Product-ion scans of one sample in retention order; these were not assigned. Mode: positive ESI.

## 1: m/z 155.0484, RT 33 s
#mass/charge | Height
155.049 | 1.000
153.031 | 0.058
127.048 | 0.467
110.018 | 0.032
99.048 | 0.107
84.993 | 0.123
83.024 | 0.049
82.017 | 0.352
78.973 | 0.132
70.014 | 0.562

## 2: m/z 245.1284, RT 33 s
#mass/charge | Height
200.990 | 0.017
185.967 | 0.014
133.032 | 0.070
132.028 | 1.000
114.014 | 0.029
87.053 | 0.017
86.049 | 0.256
86.013 | 0.297
84.033 | 0.011
67.997 | 0.033

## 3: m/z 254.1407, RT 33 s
#mass/charge | Height
254.141 | 0.174
196.089 | 0.107
195.085 | 1.000
194.101 | 0.300
168.090 | 0.061
167.087 | 0.656
166.103 | 0.085
125.032 | 0.292
98.931 | 0.065
98.016 | 0.161

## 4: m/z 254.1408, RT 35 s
#mass/charge | Height
254.141 | 0.151
196.089 | 0.094
195.086 | 1.000
194.102 | 0.286
167.087 | 0.618
134.959 | 0.073
125.032 | 0.271
116.946 | 0.073
98.931 | 0.088
98.016 | 0.178

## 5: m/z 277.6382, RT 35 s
#mass/charge | Height
255.125 | 1.000
175.089 | 0.483
158.060 | 0.205
155.048 | 0.479
140.047 | 0.177
134.960 | 0.233
127.048 | 0.920
116.945 | 0.184
98.932 | 0.331
70.014 | 0.734

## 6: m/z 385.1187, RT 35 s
#mass/charge | Height
171.047 | 0.037
155.049 | 0.046
137.027 | 0.061
136.025 | 1.000
134.993 | 0.035
133.990 | 0.626
129.065 | 0.035
127.049 | 0.033
87.975 | 0.137
70.014 | 0.060

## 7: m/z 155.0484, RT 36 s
#mass/charge | Height
155.049 | 1.000
150.935 | 0.144
132.921 | 0.167
127.049 | 0.394
90.902 | 0.223
84.992 | 0.092
82.017 | 0.444
78.972 | 0.468
72.887 | 0.154
70.014 | 0.506

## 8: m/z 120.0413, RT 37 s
#mass/charge | Height
120.041 | 0.137
118.025 | 0.137
105.003 | 0.276
104.014 | 0.103
103.011 | 1.000
102.004 | 0.126
95.004 | 0.106
92.013 | 0.061
91.008 | 0.361
76.990 | 0.143

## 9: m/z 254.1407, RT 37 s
#mass/charge | Height
254.141 | 0.118
196.089 | 0.095
195.086 | 1.000
194.102 | 0.122
168.089 | 0.043
167.087 | 0.366
125.032 | 0.209
98.931 | 0.032
98.016 | 0.094
70.014 | 0.034

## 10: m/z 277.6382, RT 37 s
#mass/charge | Height
255.125 | 1.000
194.989 | 0.245
175.090 | 0.376
155.048 | 0.530
152.974 | 0.288
134.960 | 0.245
127.048 | 0.953
116.946 | 0.352
98.931 | 0.448
70.014 | 0.752

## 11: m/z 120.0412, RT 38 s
#mass/charge | Height
120.041 | 0.134
118.025 | 0.090
105.003 | 0.225
104.014 | 0.096
103.011 | 1.000
102.003 | 0.102
95.004 | 0.166
91.008 | 0.595
80.985 | 0.081
76.989 | 0.141

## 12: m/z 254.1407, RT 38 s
#mass/charge | Height
254.141 | 0.110
196.088 | 0.087
195.086 | 1.000
194.102 | 0.086
168.090 | 0.028
167.087 | 0.324
154.041 | 0.025
125.032 | 0.179
98.016 | 0.077
70.014 | 0.035

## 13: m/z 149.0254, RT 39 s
#mass/charge | Height
134.995 | 0.078
109.996 | 0.080
105.001 | 0.168
104.015 | 0.091
103.011 | 1.000
95.004 | 0.116
93.025 | 0.078
91.010 | 0.107
80.011 | 0.057
79.006 | 0.203

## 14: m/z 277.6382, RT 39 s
#mass/charge | Height
255.125 | 1.000
175.088 | 0.382
158.061 | 0.335
155.048 | 0.570
152.974 | 0.352
134.959 | 0.399
127.049 | 0.814
116.946 | 0.449
98.932 | 0.573
70.014 | 0.617

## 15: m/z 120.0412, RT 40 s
#mass/charge | Height
120.040 | 0.071
118.025 | 0.150
105.003 | 0.153
104.015 | 0.139
103.011 | 1.000
102.004 | 0.120
95.005 | 0.213
91.008 | 0.459
80.986 | 0.081
76.989 | 0.155

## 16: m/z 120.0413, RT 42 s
#mass/charge | Height
120.041 | 0.101
118.025 | 0.086
105.002 | 0.151
104.014 | 0.095
103.011 | 1.000
102.003 | 0.100
95.004 | 0.086
92.011 | 0.081
91.009 | 0.507
76.990 | 0.075

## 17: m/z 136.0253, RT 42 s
#mass/charge | Height
136.025 | 0.688
119.997 | 0.109
118.996 | 1.000
112.009 | 0.018
109.009 | 0.056
103.972 | 0.046
94.964 | 0.029
93.996 | 0.052
91.979 | 0.158
81.991 | 0.021

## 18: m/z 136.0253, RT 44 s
#mass/charge | Height
136.025 | 0.572
119.999 | 0.045
118.996 | 1.000
109.009 | 0.041
103.972 | 0.015
94.963 | 0.040
93.997 | 0.040
91.979 | 0.229

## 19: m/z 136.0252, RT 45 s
#mass/charge | Height
136.025 | 0.746
119.998 | 0.073
118.996 | 1.000
109.008 | 0.075
103.969 | 0.021
95.956 | 0.021
94.964 | 0.099
93.994 | 0.046
92.981 | 0.038
91.979 | 0.275

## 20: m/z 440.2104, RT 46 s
#mass/charge | Height
440.217 | 0.759
383.183 | 0.172
286.122 | 0.386
255.125 | 0.315
173.063 | 0.188
155.049 | 0.688
136.027 | 0.139
127.048 | 1.000
116.030 | 0.131
70.014 | 0.278

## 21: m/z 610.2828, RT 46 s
#mass/charge | Height
610.286 | 0.625
553.258 | 0.289
456.202 | 0.227
422.197 | 0.237
286.123 | 1.000
268.087 | 0.229
189.060 | 0.386
155.049 | 0.633
136.025 | 0.379
127.049 | 0.582

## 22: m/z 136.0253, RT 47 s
#mass/charge | Height
136.025 | 0.741
124.969 | 0.027
119.996 | 0.090
118.995 | 1.000
109.007 | 0.087
103.971 | 0.101
94.965 | 0.087
93.996 | 0.063
91.978 | 0.206
76.963 | 0.040

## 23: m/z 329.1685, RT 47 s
#mass/charge | Height
264.103 | 0.109
210.948 | 0.212
192.933 | 0.085
169.102 | 0.157
155.048 | 0.586
136.026 | 0.901
132.044 | 0.084
127.048 | 1.000
98.931 | 0.080
70.014 | 0.232

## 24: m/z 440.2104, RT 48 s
#mass/charge | Height
286.123 | 0.387
268.111 | 0.152
255.125 | 0.326
173.062 | 0.226
171.046 | 0.154
155.049 | 0.755
127.048 | 1.000
116.031 | 0.160
110.030 | 0.161
70.014 | 0.260

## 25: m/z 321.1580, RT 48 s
#mass/charge | Height
312.152 | 0.733
301.033 | 0.456
261.105 | 0.413
255.125 | 1.000
249.124 | 0.518
175.089 | 0.352
155.049 | 0.611
141.068 | 0.352
127.049 | 0.688
70.014 | 0.641

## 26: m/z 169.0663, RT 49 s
#mass/charge | Height
169.067 | 0.958
154.038 | 0.104
141.065 | 0.205
121.045 | 0.173
107.975 | 0.126
104.014 | 0.221
98.016 | 0.375
96.037 | 0.235
71.994 | 0.243
70.014 | 1.000

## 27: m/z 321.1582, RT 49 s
#mass/charge | Height
312.153 | 0.673
255.125 | 1.000
249.124 | 0.407
175.089 | 0.440
155.049 | 0.627
141.067 | 0.446
127.049 | 0.732
127.012 | 0.417
117.025 | 0.336
70.014 | 0.636

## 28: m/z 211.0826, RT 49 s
#mass/charge | Height
211.083 | 1.000
150.935 | 0.094
148.939 | 0.082
130.928 | 0.049
115.016 | 0.070
114.014 | 0.822
98.016 | 0.735
86.013 | 0.217
70.014 | 0.220
67.997 | 0.100

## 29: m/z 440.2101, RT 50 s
#mass/charge | Height
383.182 | 0.165
286.122 | 0.460
255.125 | 0.290
173.061 | 0.219
171.046 | 0.164
155.049 | 0.702
127.049 | 1.000
116.031 | 0.186
110.030 | 0.129
70.014 | 0.339

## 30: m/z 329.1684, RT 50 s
#mass/charge | Height
272.141 | 0.068
210.947 | 0.146
197.101 | 0.064
169.102 | 0.170
156.052 | 0.064
155.048 | 0.790
136.025 | 0.298
128.052 | 0.092
127.048 | 1.000
70.014 | 0.359

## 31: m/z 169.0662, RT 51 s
#mass/charge | Height
169.067 | 1.000
167.050 | 0.146
141.068 | 0.144
121.045 | 0.138
107.974 | 0.136
98.016 | 0.346
96.036 | 0.277
71.994 | 0.203
71.018 | 0.164
70.014 | 0.877

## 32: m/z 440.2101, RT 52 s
#mass/charge | Height
440.216 | 0.523
383.183 | 0.198
286.123 | 0.393
268.111 | 0.109
255.125 | 0.190
173.062 | 0.213
171.046 | 0.145
155.049 | 0.647
127.048 | 1.000
70.014 | 0.224

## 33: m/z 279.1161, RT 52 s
#mass/charge | Height
134.960 | 0.018
133.032 | 0.022
132.029 | 0.350
121.045 | 0.081
120.041 | 1.000
116.946 | 0.024
103.011 | 0.099
98.932 | 0.040
93.024 | 0.015
86.013 | 0.104

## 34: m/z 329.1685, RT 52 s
#mass/charge | Height
272.143 | 0.055
210.947 | 0.129
197.102 | 0.051
169.102 | 0.159
156.051 | 0.061
155.049 | 0.687
136.026 | 0.190
128.051 | 0.071
127.048 | 1.000
70.014 | 0.263

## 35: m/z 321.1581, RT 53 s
#mass/charge | Height
312.151 | 0.828
255.125 | 1.000
249.126 | 0.375
244.144 | 0.283
175.090 | 0.579
155.048 | 0.710
141.067 | 0.397
127.048 | 0.701
127.012 | 0.895
70.014 | 0.497

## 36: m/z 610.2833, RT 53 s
#mass/charge | Height
610.284 | 0.758
553.259 | 0.240
456.203 | 0.311
422.194 | 0.240
325.137 | 0.185
286.123 | 1.000
268.110 | 0.236
189.059 | 0.396
155.048 | 0.667
127.049 | 0.644

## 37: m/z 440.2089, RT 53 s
#mass/charge | Height
383.182 | 0.165
286.122 | 0.444
268.110 | 0.092
255.126 | 0.126
173.062 | 0.164
171.045 | 0.153
155.048 | 0.595
127.049 | 1.000
116.030 | 0.135
70.014 | 0.187

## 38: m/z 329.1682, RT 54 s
#mass/charge | Height
210.947 | 0.148
197.101 | 0.054
192.934 | 0.061
169.102 | 0.176
156.050 | 0.069
155.048 | 0.710
136.025 | 0.204
128.050 | 0.054
127.049 | 1.000
70.014 | 0.260

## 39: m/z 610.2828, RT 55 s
#mass/charge | Height
610.284 | 0.654
553.260 | 0.235
456.203 | 0.240
422.195 | 0.189
325.137 | 0.196
286.122 | 1.000
268.110 | 0.193
189.059 | 0.306
155.048 | 0.618
127.048 | 0.589

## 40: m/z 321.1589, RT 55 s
#mass/charge | Height
312.151 | 0.568
272.154 | 0.287
255.126 | 1.000
249.125 | 0.443
175.088 | 0.437
155.048 | 0.551
141.068 | 0.323
127.048 | 0.518
127.012 | 0.825
70.014 | 0.783

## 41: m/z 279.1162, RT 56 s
#mass/charge | Height
134.960 | 0.021
133.031 | 0.021
132.028 | 0.375
121.045 | 0.088
120.041 | 1.000
116.946 | 0.019
103.011 | 0.112
98.931 | 0.027
93.024 | 0.016
86.013 | 0.101

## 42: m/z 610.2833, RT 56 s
#mass/charge | Height
610.284 | 0.715
553.260 | 0.226
456.203 | 0.248
422.197 | 0.223
325.136 | 0.223
286.123 | 1.000
268.110 | 0.228
189.059 | 0.312
155.048 | 0.640
127.049 | 0.559

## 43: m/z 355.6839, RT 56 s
#mass/charge | Height
320.163 | 0.301
301.170 | 0.364
279.116 | 0.639
244.144 | 0.261
189.059 | 0.227
171.046 | 0.214
155.048 | 0.240
132.028 | 1.000
120.042 | 0.620
86.013 | 0.279

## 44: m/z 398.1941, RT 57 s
#mass/charge | Height
283.123 | 0.182
255.123 | 0.148
226.094 | 0.255
208.082 | 0.128
173.062 | 0.634
155.048 | 1.000
129.065 | 0.180
127.048 | 0.849
116.031 | 0.324
70.013 | 0.316

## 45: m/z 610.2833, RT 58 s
#mass/charge | Height
610.285 | 0.818
553.261 | 0.245
456.203 | 0.281
422.196 | 0.221
325.137 | 0.249
286.123 | 1.000
268.110 | 0.225
189.059 | 0.351
155.048 | 0.628
127.048 | 0.636

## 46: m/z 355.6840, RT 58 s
#mass/charge | Height
320.163 | 0.513
301.171 | 0.479
279.117 | 0.731
244.144 | 0.398
189.059 | 0.430
171.046 | 0.539
132.028 | 1.000
127.049 | 0.335
120.041 | 0.700
86.013 | 0.498

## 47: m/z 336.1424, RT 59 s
#mass/charge | Height
215.961 | 0.267
197.947 | 0.179
194.972 | 0.085
189.059 | 1.000
179.934 | 0.061
120.041 | 0.596
101.907 | 0.096
98.931 | 0.066
86.013 | 0.381
70.013 | 0.067

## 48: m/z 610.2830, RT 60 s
#mass/charge | Height
610.283 | 0.749
553.260 | 0.238
456.203 | 0.275
422.196 | 0.186
325.138 | 0.197
286.122 | 1.000
268.110 | 0.200
189.059 | 0.322
155.048 | 0.692
127.048 | 0.582

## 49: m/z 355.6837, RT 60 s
#mass/charge | Height
320.163 | 0.650
301.170 | 0.476
279.116 | 0.747
244.144 | 0.461
189.058 | 0.559
171.046 | 0.418
143.046 | 0.330
132.028 | 1.000
120.041 | 0.841
86.013 | 0.681

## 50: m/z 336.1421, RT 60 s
#mass/charge | Height
255.125 | 0.052
215.960 | 0.319
197.947 | 0.155
194.974 | 0.049
190.062 | 0.065
189.059 | 1.000
121.043 | 0.051
120.041 | 0.555
119.921 | 0.051
86.013 | 0.371

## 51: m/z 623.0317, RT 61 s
#mass/charge | Height
623.031 | 1.000
558.015 | 0.263
541.004 | 0.070
540.003 | 0.737
477.983 | 0.284
475.988 | 0.156
455.981 | 0.110
415.965 | 0.091
413.968 | 0.070
393.962 | 0.133

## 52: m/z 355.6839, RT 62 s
#mass/charge | Height
320.162 | 0.549
301.171 | 0.545
279.116 | 0.577
244.144 | 0.564
189.059 | 0.506
171.047 | 0.392
155.049 | 0.344
132.028 | 1.000
120.041 | 0.672
86.013 | 0.631

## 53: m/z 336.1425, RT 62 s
#mass/charge | Height
215.960 | 0.239
197.947 | 0.115
190.061 | 0.052
189.059 | 1.000
179.936 | 0.050
120.041 | 0.491
119.921 | 0.049
101.907 | 0.086
98.931 | 0.053
86.013 | 0.372

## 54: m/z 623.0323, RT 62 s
#mass/charge | Height
623.032 | 1.000
558.013 | 0.327
541.006 | 0.112
540.003 | 0.807
477.984 | 0.340
475.987 | 0.194
455.981 | 0.159
415.963 | 0.124
413.967 | 0.096
393.960 | 0.148

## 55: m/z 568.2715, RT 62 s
#mass/charge | Height
568.271 | 0.505
414.189 | 0.168
380.181 | 0.152
343.148 | 0.170
286.122 | 1.000
244.109 | 0.144
226.094 | 0.185
189.058 | 0.462
155.048 | 0.705
127.048 | 0.637

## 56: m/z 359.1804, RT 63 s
#mass/charge | Height
279.116 | 0.187
190.064 | 0.077
189.059 | 1.000
143.083 | 0.345
132.028 | 0.647
129.064 | 0.089
127.049 | 0.072
120.041 | 0.636
86.049 | 0.118
86.013 | 0.494

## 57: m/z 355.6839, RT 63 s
#mass/charge | Height
320.162 | 0.834
301.171 | 0.775
279.116 | 0.617
244.144 | 0.724
189.059 | 0.619
171.046 | 0.473
143.046 | 0.524
132.028 | 1.000
120.041 | 0.824
86.013 | 0.706

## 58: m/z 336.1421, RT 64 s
#mass/charge | Height
292.969 | 0.043
215.960 | 0.222
197.948 | 0.123
190.062 | 0.082
189.059 | 1.000
143.046 | 0.038
121.045 | 0.041
120.041 | 0.431
98.931 | 0.043
86.013 | 0.304

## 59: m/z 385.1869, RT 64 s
#mass/charge | Height
383.194 | 0.354
372.212 | 0.401
301.171 | 1.000
244.144 | 0.711
173.025 | 0.648
159.044 | 0.391
155.049 | 0.734
127.049 | 0.644
127.012 | 0.419
86.013 | 0.348

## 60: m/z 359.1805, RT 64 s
#mass/charge | Height
279.116 | 0.170
190.062 | 0.103
189.059 | 1.000
143.083 | 0.225
132.028 | 0.495
121.045 | 0.065
120.041 | 0.539
86.050 | 0.146
86.013 | 0.378
70.014 | 0.059

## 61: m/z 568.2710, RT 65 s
#mass/charge | Height
568.270 | 0.668
511.249 | 0.213
414.191 | 0.288
287.125 | 0.178
286.122 | 0.921
283.124 | 0.197
244.109 | 0.219
189.059 | 0.492
155.048 | 1.000
127.049 | 0.868

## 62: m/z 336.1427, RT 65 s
#mass/charge | Height
215.961 | 0.190
197.948 | 0.149
190.063 | 0.073
189.059 | 1.000
179.936 | 0.041
156.044 | 0.047
121.044 | 0.059
120.041 | 0.535
101.907 | 0.062
86.013 | 0.401

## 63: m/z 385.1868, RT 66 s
#mass/charge | Height
372.213 | 0.435
320.164 | 0.396
301.171 | 0.877
244.144 | 1.000
226.096 | 0.339
173.025 | 0.539
171.047 | 0.333
155.048 | 0.724
127.049 | 0.499
127.012 | 0.438

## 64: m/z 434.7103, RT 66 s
#mass/charge | Height
427.234 | 1.000
313.143 | 0.354
244.108 | 0.656
214.103 | 0.333
197.076 | 0.409
189.058 | 0.385
171.046 | 0.540
169.067 | 0.346
86.013 | 0.384
70.014 | 0.411

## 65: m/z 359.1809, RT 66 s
#mass/charge | Height
279.117 | 0.156
190.062 | 0.076
189.059 | 1.000
143.083 | 0.229
132.028 | 0.576
129.065 | 0.067
121.045 | 0.060
120.041 | 0.734
86.049 | 0.138
86.013 | 0.337

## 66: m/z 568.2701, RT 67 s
#mass/charge | Height
568.271 | 0.645
511.247 | 0.225
414.188 | 0.310
343.147 | 0.183
286.122 | 0.605
268.110 | 0.158
244.108 | 0.319
189.060 | 0.269
155.048 | 1.000
127.049 | 0.843

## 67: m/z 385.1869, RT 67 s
#mass/charge | Height
320.162 | 0.478
301.171 | 1.000
244.144 | 0.956
226.096 | 0.353
173.025 | 0.713
171.045 | 0.457
155.048 | 0.571
127.049 | 0.511
127.011 | 0.438
101.028 | 0.398

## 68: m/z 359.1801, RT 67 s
#mass/charge | Height
279.116 | 0.143
190.062 | 0.068
189.059 | 1.000
143.084 | 0.266
132.029 | 0.520
129.065 | 0.065
121.044 | 0.060
120.041 | 0.544
86.050 | 0.158
86.013 | 0.344

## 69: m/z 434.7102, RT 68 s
#mass/charge | Height
427.234 | 0.844
313.143 | 0.499
244.108 | 1.000
214.103 | 0.468
197.077 | 0.586
189.060 | 0.597
171.046 | 0.490
129.064 | 0.370
86.012 | 0.569
70.014 | 0.641

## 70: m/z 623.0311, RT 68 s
#mass/charge | Height
623.032 | 1.000
558.013 | 0.308
541.007 | 0.090
540.003 | 0.838
477.983 | 0.335
475.989 | 0.163
455.979 | 0.134
415.963 | 0.115
413.966 | 0.112
393.960 | 0.127

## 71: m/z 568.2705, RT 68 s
#mass/charge | Height
568.271 | 0.623
511.247 | 0.272
414.190 | 0.373
325.136 | 0.179
286.121 | 0.423
268.109 | 0.187
244.108 | 0.373
189.058 | 0.263
155.048 | 1.000
127.049 | 0.934

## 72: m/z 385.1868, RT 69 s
#mass/charge | Height
372.213 | 0.338
320.163 | 0.341
301.171 | 1.000
244.144 | 0.785
173.025 | 0.391
171.045 | 0.303
155.048 | 0.517
127.048 | 0.434
127.012 | 0.400
86.013 | 0.303

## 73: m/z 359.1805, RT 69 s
#mass/charge | Height
279.115 | 0.093
190.062 | 0.068
189.059 | 1.000
143.083 | 0.248
132.028 | 0.442
129.065 | 0.044
127.049 | 0.053
120.041 | 0.448
86.049 | 0.122
86.013 | 0.388

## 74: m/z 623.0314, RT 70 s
#mass/charge | Height
623.031 | 1.000
558.014 | 0.309
541.006 | 0.095
540.003 | 0.821
477.982 | 0.315
475.987 | 0.150
455.979 | 0.136
415.967 | 0.132
413.969 | 0.113
393.961 | 0.184

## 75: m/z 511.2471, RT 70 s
#mass/charge | Height
511.249 | 0.335
454.223 | 0.252
357.164 | 0.365
268.112 | 0.134
244.109 | 0.144
189.058 | 0.241
187.079 | 0.425
155.048 | 0.980
127.048 | 1.000
70.014 | 0.198

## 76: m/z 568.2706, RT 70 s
#mass/charge | Height
568.272 | 0.671
511.249 | 0.316
414.189 | 0.400
286.121 | 0.489
268.109 | 0.278
244.108 | 0.496
189.059 | 0.291
155.048 | 0.871
127.048 | 1.000
70.014 | 0.149

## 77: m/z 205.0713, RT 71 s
#mass/charge | Height
170.029 | 0.186
159.059 | 0.163
146.025 | 1.000
144.045 | 0.473
143.037 | 0.520
142.030 | 0.238
132.044 | 0.350
130.027 | 0.191
118.025 | 0.980
115.014 | 0.192

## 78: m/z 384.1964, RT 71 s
#mass/charge | Height
372.213 | 0.422
320.163 | 0.680
301.172 | 1.000
244.145 | 0.883
173.025 | 0.368
171.045 | 0.518
155.049 | 0.553
143.047 | 0.423
127.049 | 0.512
101.027 | 0.371

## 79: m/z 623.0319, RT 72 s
#mass/charge | Height
623.032 | 1.000
558.013 | 0.253
540.003 | 0.702
477.984 | 0.304
475.988 | 0.152
455.981 | 0.150
415.962 | 0.083
413.969 | 0.103
393.960 | 0.155
331.940 | 0.080

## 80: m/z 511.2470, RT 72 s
#mass/charge | Height
511.245 | 0.283
454.223 | 0.187
357.166 | 0.264
325.136 | 0.186
268.111 | 0.173
189.059 | 0.177
187.079 | 0.556
171.047 | 0.164
155.048 | 0.842
127.049 | 1.000

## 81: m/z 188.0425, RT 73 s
#mass/charge | Height
170.029 | 0.102
146.026 | 0.350
144.045 | 0.346
143.038 | 0.890
142.030 | 0.300
118.025 | 1.000
117.018 | 0.191
116.019 | 0.088
115.014 | 0.418
91.009 | 0.232

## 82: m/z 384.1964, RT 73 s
#mass/charge | Height
372.213 | 0.409
320.164 | 0.881
301.171 | 1.000
244.144 | 0.846
171.046 | 0.713
155.049 | 0.487
143.047 | 0.540
127.048 | 0.330
101.028 | 0.365
86.013 | 0.487

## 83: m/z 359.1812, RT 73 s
#mass/charge | Height
279.117 | 0.076
190.063 | 0.062
189.059 | 1.000
143.083 | 0.248
136.040 | 0.048
132.028 | 0.263
129.065 | 0.042
120.042 | 0.287
86.049 | 0.124
86.013 | 0.311

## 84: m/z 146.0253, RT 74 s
#mass/charge | Height
144.045 | 0.361
143.037 | 0.327
118.025 | 0.595
117.017 | 1.000
116.867 | 0.073
115.014 | 0.166
98.960 | 0.075
94.964 | 0.106
92.012 | 0.106
91.008 | 0.801

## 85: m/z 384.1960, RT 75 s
#mass/charge | Height
372.214 | 0.427
320.164 | 0.857
301.171 | 1.000
244.145 | 0.764
171.047 | 0.634
155.048 | 0.649
143.046 | 0.540
127.049 | 0.426
101.028 | 0.512
86.013 | 0.612

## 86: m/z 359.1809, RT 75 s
#mass/charge | Height
279.115 | 0.073
190.062 | 0.071
189.059 | 1.000
143.082 | 0.254
136.039 | 0.051
132.028 | 0.249
120.041 | 0.251
86.049 | 0.094
86.013 | 0.290
70.013 | 0.040

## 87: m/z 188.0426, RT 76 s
#mass/charge | Height
170.029 | 0.113
146.025 | 0.368
144.045 | 0.287
143.038 | 0.813
142.030 | 0.256
119.028 | 0.094
118.025 | 1.000
117.018 | 0.171
115.013 | 0.381
91.009 | 0.205

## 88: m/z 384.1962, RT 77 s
#mass/charge | Height
372.213 | 0.396
320.162 | 0.847
301.171 | 1.000
244.144 | 0.772
171.045 | 0.636
155.049 | 0.446
143.046 | 0.443
127.049 | 0.402
101.027 | 0.423
86.013 | 0.515

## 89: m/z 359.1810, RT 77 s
#mass/charge | Height
279.116 | 0.086
190.062 | 0.078
189.059 | 1.000
143.083 | 0.260
136.026 | 0.177
132.028 | 0.215
127.048 | 0.060
120.041 | 0.260
86.050 | 0.153
86.013 | 0.375

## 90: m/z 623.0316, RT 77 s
#mass/charge | Height
623.032 | 1.000
558.014 | 0.331
541.005 | 0.101
540.003 | 0.803
477.983 | 0.341
475.987 | 0.177
455.980 | 0.152
415.964 | 0.116
413.968 | 0.113
393.960 | 0.138

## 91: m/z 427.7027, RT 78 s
#mass/charge | Height
329.178 | 0.903
318.115 | 0.457
312.150 | 0.257
272.156 | 0.212
226.097 | 0.214
187.044 | 0.369
171.046 | 0.295
159.044 | 1.000
141.031 | 0.492
102.012 | 0.263

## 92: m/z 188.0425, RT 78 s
#mass/charge | Height
170.029 | 0.100
146.025 | 0.329
144.045 | 0.342
143.038 | 0.857
142.030 | 0.281
119.029 | 0.082
118.025 | 1.000
117.018 | 0.158
115.014 | 0.425
91.008 | 0.174

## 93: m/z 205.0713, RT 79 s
#mass/charge | Height
170.029 | 0.176
159.059 | 0.172
146.025 | 0.955
144.045 | 0.454
143.037 | 0.498
142.030 | 0.233
132.043 | 0.308
130.028 | 0.193
118.025 | 1.000
115.014 | 0.193

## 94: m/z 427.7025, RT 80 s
#mass/charge | Height
329.179 | 0.824
318.115 | 0.407
312.151 | 0.233
255.124 | 0.290
226.096 | 0.269
187.042 | 0.408
159.044 | 1.000
141.031 | 0.496
127.049 | 0.275
102.011 | 0.352

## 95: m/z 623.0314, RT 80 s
#mass/charge | Height
623.031 | 1.000
558.014 | 0.270
541.007 | 0.090
540.003 | 0.856
477.984 | 0.283
475.989 | 0.183
455.981 | 0.164
415.963 | 0.094
413.967 | 0.092
393.961 | 0.147

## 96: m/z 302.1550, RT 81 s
#mass/charge | Height
222.999 | 0.067
180.999 | 0.093
159.083 | 0.049
155.048 | 0.051
144.087 | 0.055
143.083 | 0.738
133.031 | 0.061
132.028 | 1.000
86.049 | 0.554
86.013 | 0.236

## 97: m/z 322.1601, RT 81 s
#mass/charge | Height
305.098 | 0.265
301.171 | 1.000
296.091 | 0.788
273.087 | 0.536
244.145 | 0.869
186.899 | 0.243
145.026 | 0.240
129.065 | 0.760
127.048 | 0.375
86.013 | 0.245

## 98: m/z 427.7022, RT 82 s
#mass/charge | Height
329.178 | 1.000
318.113 | 0.562
312.150 | 0.339
255.126 | 0.365
187.043 | 0.618
171.045 | 0.294
159.044 | 0.990
155.049 | 0.339
141.030 | 0.664
102.011 | 0.516

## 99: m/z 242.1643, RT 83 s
#mass/charge | Height
225.136 | 0.626
200.991 | 0.479
197.139 | 0.376
185.965 | 0.401
152.110 | 0.532
141.066 | 1.000
113.067 | 0.517
98.931 | 0.281
86.049 | 0.285
84.034 | 0.324

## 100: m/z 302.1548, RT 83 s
#mass/charge | Height
222.999 | 0.078
180.998 | 0.112
162.986 | 0.074
143.083 | 0.628
132.029 | 1.000
129.064 | 0.066
127.049 | 0.064
86.049 | 0.435
86.013 | 0.296
70.013 | 0.103

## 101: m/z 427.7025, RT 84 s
#mass/charge | Height
329.180 | 0.857
318.115 | 0.427
312.152 | 0.336
278.134 | 0.225
255.126 | 0.274
187.044 | 0.668
171.048 | 0.262
159.044 | 1.000
141.031 | 0.762
102.012 | 0.319

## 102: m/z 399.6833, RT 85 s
#mass/charge | Height
330.182 | 0.313
329.179 | 1.000
312.150 | 0.309
255.123 | 0.256
244.107 | 0.819
226.096 | 0.267
169.030 | 0.486
155.048 | 0.696
127.048 | 0.361
70.014 | 0.315

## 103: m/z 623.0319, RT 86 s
#mass/charge | Height
623.032 | 1.000
558.015 | 0.290
541.005 | 0.088
540.003 | 0.861
477.983 | 0.314
475.987 | 0.155
455.980 | 0.152
415.962 | 0.102
413.967 | 0.087
393.960 | 0.152

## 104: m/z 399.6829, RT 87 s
#mass/charge | Height
329.180 | 1.000
301.135 | 0.342
278.131 | 0.551
244.108 | 0.552
226.097 | 0.320
175.089 | 0.304
169.029 | 0.350
155.048 | 0.615
127.048 | 0.457
70.013 | 0.426

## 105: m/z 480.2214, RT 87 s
#mass/charge | Height
299.156 | 0.822
244.069 | 0.311
189.057 | 0.870
186.095 | 0.342
173.025 | 0.708
171.046 | 0.301
129.065 | 1.000
129.029 | 0.328
127.049 | 0.262
86.011 | 0.265

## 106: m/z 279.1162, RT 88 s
#mass/charge | Height
152.973 | 0.144
146.025 | 0.112
136.026 | 0.777
134.960 | 0.185
132.028 | 0.380
120.041 | 1.000
116.946 | 0.254
98.931 | 0.342
91.008 | 0.095
86.013 | 0.100

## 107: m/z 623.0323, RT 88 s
#mass/charge | Height
623.032 | 1.000
558.014 | 0.270
541.007 | 0.089
540.004 | 0.789
477.983 | 0.326
475.988 | 0.154
455.981 | 0.110
415.965 | 0.101
413.968 | 0.120
393.961 | 0.152

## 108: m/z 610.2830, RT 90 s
#mass/charge | Height
610.283 | 0.640
553.259 | 0.210
456.204 | 0.313
422.196 | 0.181
325.136 | 0.184
286.123 | 1.000
268.111 | 0.240
189.059 | 0.495
155.049 | 0.687
127.048 | 0.675

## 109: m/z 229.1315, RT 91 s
#mass/charge | Height
214.996 | 0.055
150.935 | 0.119
148.938 | 0.084
141.068 | 0.051
117.033 | 0.074
116.030 | 1.000
86.050 | 0.701
84.994 | 0.063
84.033 | 0.050
70.013 | 0.353

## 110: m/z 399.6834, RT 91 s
#mass/charge | Height
329.179 | 1.000
312.152 | 0.325
255.123 | 0.402
244.108 | 0.392
175.089 | 0.349
169.029 | 0.326
155.048 | 0.885
143.046 | 0.343
127.048 | 0.684
70.014 | 0.529

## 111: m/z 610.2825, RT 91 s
#mass/charge | Height
610.283 | 0.718
553.259 | 0.242
456.202 | 0.260
422.194 | 0.174
325.136 | 0.250
286.122 | 1.000
268.109 | 0.254
189.059 | 0.510
155.048 | 0.730
127.048 | 0.699

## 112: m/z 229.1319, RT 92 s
#mass/charge | Height
214.997 | 0.051
204.922 | 0.056
146.944 | 0.047
141.067 | 0.089
116.030 | 1.000
113.065 | 0.095
104.992 | 0.071
98.929 | 0.059
86.050 | 0.557
70.014 | 0.534

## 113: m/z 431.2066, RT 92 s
#mass/charge | Height
319.118 | 0.140
318.116 | 1.000
205.056 | 0.231
199.117 | 0.127
171.046 | 0.422
159.044 | 0.128
143.047 | 0.270
141.030 | 0.131
86.050 | 0.117
86.013 | 0.292

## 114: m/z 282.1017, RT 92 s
#mass/charge | Height
189.047 | 0.040
188.044 | 0.252
146.025 | 0.282
144.046 | 0.084
137.027 | 0.085
136.025 | 1.000
120.042 | 0.061
118.995 | 0.035
118.026 | 0.076
98.931 | 0.042

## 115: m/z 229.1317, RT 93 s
#mass/charge | Height
150.936 | 0.069
141.067 | 0.158
117.033 | 0.079
116.030 | 1.000
113.066 | 0.054
86.049 | 0.427
84.992 | 0.068
71.018 | 0.043
70.014 | 0.252
69.018 | 0.068

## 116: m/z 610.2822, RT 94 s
#mass/charge | Height
610.282 | 0.702
553.260 | 0.223
456.204 | 0.284
325.137 | 0.187
286.122 | 1.000
268.110 | 0.227
189.059 | 0.703
171.046 | 0.173
155.048 | 0.782
127.049 | 0.586

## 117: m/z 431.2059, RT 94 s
#mass/charge | Height
329.178 | 0.101
319.119 | 0.215
318.115 | 1.000
205.056 | 0.231
189.059 | 0.105
187.044 | 0.108
171.046 | 0.454
159.043 | 0.132
143.046 | 0.372
86.013 | 0.397

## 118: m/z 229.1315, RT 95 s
#mass/charge | Height
169.066 | 0.059
141.066 | 0.203
132.920 | 0.060
116.946 | 0.051
116.030 | 1.000
113.067 | 0.146
87.052 | 0.043
86.049 | 0.559
84.992 | 0.110
70.014 | 0.386

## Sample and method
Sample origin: Xenorhabdus hominickii
Instrument: impact HD
Setting: growth temperature 30 C
Medium: DSMZ medium 514
Strain: DSM 17903
Extract: methanol
Title: Untargeted LC-MS/MS bacterial exometabolome
Keywords: Natural products
Accession: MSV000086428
